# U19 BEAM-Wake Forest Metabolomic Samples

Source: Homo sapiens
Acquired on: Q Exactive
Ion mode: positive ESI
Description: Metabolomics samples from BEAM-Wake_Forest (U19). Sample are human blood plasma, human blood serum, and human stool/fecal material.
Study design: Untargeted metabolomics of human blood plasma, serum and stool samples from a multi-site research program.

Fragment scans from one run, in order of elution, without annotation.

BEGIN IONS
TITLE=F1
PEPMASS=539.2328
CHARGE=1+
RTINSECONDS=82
85.0285 13
97.0285 14
130.0867 10
214.9352 7
261.0935 7
301.1262 9
319.1371 12
331.3364 7
479.2101 13
539.2321 100
END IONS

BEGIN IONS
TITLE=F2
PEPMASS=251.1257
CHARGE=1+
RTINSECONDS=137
85.0649 6
161.0598 8
205.0863 6
206.0814 9
206.1178 6
224.0918 9
233.0443 7
234.1125 11
235.1439 8
251.1255 100
END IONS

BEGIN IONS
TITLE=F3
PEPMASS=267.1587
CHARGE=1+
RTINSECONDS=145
99.0441 69
109.0650 80
149.0962 46
173.0965 81
209.1176 77
231.1380 44
249.1484 46
249.1600 81
251.1754 45
267.1573 100
END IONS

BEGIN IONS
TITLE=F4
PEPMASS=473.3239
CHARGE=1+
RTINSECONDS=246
81.0700 11
95.0491 10
95.0854 12
107.0855 11
109.1014 16
133.1015 10
163.1115 10
165.0911 16
180.1019 10
473.3236 100
END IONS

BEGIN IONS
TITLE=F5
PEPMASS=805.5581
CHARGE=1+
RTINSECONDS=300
413.2663 100
414.2696 35
415.2819 22
END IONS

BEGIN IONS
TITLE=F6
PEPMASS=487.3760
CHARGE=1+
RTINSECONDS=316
81.0700 11
89.0599 11
93.0700 17
95.0856 13
121.1013 10
125.0965 8
151.0753 9
165.0910 9
191.1068 11
487.3748 100
END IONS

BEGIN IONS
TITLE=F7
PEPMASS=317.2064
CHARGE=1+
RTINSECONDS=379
57.0704 5
91.8894 5
93.0700 4
95.0856 5
97.0650 5
97.1014 4
101.0599 3
109.1014 5
169.0858 3
317.2065 100
END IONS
